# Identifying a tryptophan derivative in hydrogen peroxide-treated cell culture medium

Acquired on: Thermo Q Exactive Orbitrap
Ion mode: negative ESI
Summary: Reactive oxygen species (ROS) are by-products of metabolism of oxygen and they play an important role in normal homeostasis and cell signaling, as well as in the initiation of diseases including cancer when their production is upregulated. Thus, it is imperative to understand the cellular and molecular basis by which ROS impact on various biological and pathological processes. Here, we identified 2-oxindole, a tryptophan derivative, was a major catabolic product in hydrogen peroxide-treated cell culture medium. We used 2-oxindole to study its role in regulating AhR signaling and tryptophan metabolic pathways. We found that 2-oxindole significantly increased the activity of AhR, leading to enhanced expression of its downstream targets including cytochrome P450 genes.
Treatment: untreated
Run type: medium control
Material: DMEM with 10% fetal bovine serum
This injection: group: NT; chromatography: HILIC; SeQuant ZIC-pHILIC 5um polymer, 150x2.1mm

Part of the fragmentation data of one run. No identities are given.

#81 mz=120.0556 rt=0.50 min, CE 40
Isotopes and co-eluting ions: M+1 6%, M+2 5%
120.056; 100 / 53.862; 12 / 102.392; 12 / 61.571; 12 / 85.774; 10 / 87.991; 10 / 79.371; 10

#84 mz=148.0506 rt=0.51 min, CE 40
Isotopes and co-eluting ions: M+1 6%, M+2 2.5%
88.386; 100 / 51.309; 98 / 100.565; 91 / 56.094; 73 / 63.994; 73 / 56.175; 70 / 106.802; 70 / 101.426; 69 / 53.568; 67 / 59.609; 66

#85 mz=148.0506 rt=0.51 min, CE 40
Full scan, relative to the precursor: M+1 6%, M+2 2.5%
67.029; 100 / 109.039; 78 / 108.056; 58 / 89.903; 48

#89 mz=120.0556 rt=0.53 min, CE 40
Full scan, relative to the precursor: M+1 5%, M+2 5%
102.685; 100 / 74.979; 95 / 85.017; 90 / 58.737; 84

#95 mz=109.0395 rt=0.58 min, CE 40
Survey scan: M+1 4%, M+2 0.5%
88.389; 100 / 80.229; 82 / 71.306; 79 / 73.443; 78 / 94.800; 75 / 96.584; 72 / 75.662; 69

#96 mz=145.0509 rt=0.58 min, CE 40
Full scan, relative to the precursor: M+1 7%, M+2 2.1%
100.566; 100 / 115.444; 91 / 63.328; 88 / 67.303; 79

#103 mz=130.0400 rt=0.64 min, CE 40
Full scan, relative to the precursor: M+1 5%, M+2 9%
130.040; 100 / 65.013; 25 / 100.565; 18 / 73.936; 17 / 112.793; 17

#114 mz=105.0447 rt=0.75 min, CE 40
105.045; 100 / 64.018; 45 / 62.681; 33 / 83.379; 28 / 100.564; 27 / 100.669; 26 / 83.259; 26 / 50.403; 25 / 58.193; 24 / 57.431; 24 / 74.420; 22 / 51.532; 22 / 75.501; 21 / 70.191; 20

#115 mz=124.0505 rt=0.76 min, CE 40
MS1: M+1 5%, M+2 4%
82.029; 100 / 82.040; 76 / 94.134; 68 / 50.804; 67 / 91.818; 64 / 60.001; 64 / 98.304; 64

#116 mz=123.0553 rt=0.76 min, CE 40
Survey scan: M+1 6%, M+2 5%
81.045; 100 / 59.548; 49 / 51.309; 48 / 50.510; 46 / 56.875; 46 / 100.681; 43 / 98.287; 42

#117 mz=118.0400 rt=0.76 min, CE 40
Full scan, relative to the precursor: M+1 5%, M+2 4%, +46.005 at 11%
65.013; 100 / 67.951; 81 / 64.849; 81 / 102.995; 73

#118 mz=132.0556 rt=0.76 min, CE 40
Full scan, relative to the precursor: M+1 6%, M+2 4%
65.014; 100 / 113.822; 78 / 97.961; 75 / 69.833; 70

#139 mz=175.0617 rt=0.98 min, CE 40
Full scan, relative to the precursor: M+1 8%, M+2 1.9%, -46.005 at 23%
115.445; 100 / 78.297; 92 / 87.469; 92 / 65.785; 87 / 100.564; 83 / 62.661; 72

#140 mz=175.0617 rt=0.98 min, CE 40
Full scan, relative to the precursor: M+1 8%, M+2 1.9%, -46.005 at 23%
78.296; 100 / 87.617; 88 / 137.365; 84 / 67.593; 80 / 97.451; 80 / 59.044; 73

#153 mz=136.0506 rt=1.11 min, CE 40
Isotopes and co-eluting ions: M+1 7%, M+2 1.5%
109.909; 100 / 133.885; 99 / 68.272; 93 / 118.607; 90

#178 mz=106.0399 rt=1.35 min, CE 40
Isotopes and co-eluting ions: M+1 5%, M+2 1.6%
106.040; 100 / 64.018; 23 / 65.013; 22 / 51.474; 5 / 77.407; 4 / 102.595; 4

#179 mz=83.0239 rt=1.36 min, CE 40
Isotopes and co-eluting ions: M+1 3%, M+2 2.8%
83.024; 100 / 73.534; 16 / 72.051; 14 / 78.295; 14 / 50.576; 14 / 56.566; 13

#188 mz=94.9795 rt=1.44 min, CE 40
76.969; 100 / 94.980; 48 / 51.012; 4 / 50.963; 3

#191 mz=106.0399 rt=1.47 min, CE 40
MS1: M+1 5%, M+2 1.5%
65.013; 100 / 66.009; 10 / 81.979; 3 / 68.066; 2

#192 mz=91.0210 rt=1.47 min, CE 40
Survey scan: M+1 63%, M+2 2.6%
74.990; 100 / 50.003; 23 / 75.961; 19 / 59.966; 18 / 91.021; 9 / 69.885; 8

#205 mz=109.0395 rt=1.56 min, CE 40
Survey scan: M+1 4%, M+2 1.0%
67.029; 100 / 109.040; 36 / 58.029; 14 / 82.028; 13 / 61.892; 8

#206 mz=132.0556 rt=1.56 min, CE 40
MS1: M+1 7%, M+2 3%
67.029; 100 / 91.029; 100 / 132.056; 46 / 81.045; 38 / 86.035; 25 / 58.941; 25

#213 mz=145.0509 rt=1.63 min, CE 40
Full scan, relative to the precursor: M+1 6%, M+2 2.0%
118.040; 100 / 145.050; 25 / 65.013; 22 / 133.888; 19

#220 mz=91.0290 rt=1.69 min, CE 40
74.990; 100 / 91.029; 47 / 50.002; 24 / 75.961; 23 / 59.966; 18

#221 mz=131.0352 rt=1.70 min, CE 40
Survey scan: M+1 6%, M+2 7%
131.035; 100 / 89.013; 47 / 65.013; 33 / 90.008; 11 / 59.963; 10 / 102.957; 9

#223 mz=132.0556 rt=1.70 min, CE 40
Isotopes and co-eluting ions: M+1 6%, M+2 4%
65.013; 100 / 92.024; 46 / 106.040; 46 / 91.029; 40

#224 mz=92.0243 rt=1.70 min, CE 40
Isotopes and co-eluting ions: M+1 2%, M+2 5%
65.013; 100 / 92.024; 40 / 78.294; 18 / 52.050; 17 / 51.307; 15 / 69.836; 15 / 51.158; 14 / 83.232; 14

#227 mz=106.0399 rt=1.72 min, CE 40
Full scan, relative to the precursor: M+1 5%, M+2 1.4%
65.013; 100 / 66.009; 10 / 51.308; 2 / 58.405; 2

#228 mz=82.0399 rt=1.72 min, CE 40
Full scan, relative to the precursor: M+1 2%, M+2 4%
70.642; 100 / 68.817; 99 / 60.263; 86

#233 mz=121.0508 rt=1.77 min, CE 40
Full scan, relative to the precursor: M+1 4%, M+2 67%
121.051; 100 / 51.308; 62 / 69.858; 61 / 93.934; 58 / 69.540; 57 / 103.995; 51 / 91.758; 50

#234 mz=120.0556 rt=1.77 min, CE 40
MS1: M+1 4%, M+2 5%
120.056; 100 / 91.896; 21 / 100.564; 16 / 111.855; 15 / 88.389; 14 / 107.842; 13

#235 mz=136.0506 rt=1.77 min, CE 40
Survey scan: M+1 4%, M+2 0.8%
84.886; 100 / 89.014; 93 / 57.161; 91 / 50.658; 85 / 56.218; 82

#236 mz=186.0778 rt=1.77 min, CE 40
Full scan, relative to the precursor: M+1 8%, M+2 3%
121.051; 100 / 56.568; 46 / 133.893; 39 / 62.329; 39

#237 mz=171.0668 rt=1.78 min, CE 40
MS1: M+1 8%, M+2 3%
171.067; 100 / 65.014; 65 / 50.184; 36 / 53.522; 35 / 142.957; 35 / 69.839; 34 / 104.821; 31

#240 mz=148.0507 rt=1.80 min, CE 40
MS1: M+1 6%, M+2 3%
65.013; 100 / 90.803; 52

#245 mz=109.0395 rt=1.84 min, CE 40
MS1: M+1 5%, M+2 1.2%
59.370; 100 / 69.838; 97 / 53.490; 85 / 63.246; 84 / 68.013; 82 / 64.090; 72 / 71.301; 68

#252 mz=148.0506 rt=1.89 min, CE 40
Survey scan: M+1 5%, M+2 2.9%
108.056; 100 / 67.029; 87 / 107.923; 59 / 120.844; 58 / 109.039; 52 / 58.940; 52 / 55.925; 51 / 133.171; 49

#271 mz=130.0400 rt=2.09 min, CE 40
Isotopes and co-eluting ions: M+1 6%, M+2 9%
130.040; 100 / 65.013; 48 / 115.445; 26 / 71.131; 21 / 54.482; 20

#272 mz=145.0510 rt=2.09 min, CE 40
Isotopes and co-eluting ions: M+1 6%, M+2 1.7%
112.249; 100 / 53.050; 95

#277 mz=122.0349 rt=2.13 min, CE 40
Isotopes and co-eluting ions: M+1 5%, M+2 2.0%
59.227; 100 / 91.863; 99 / 92.396; 97 / 61.455; 95 / 95.074; 92 / 59.906; 88
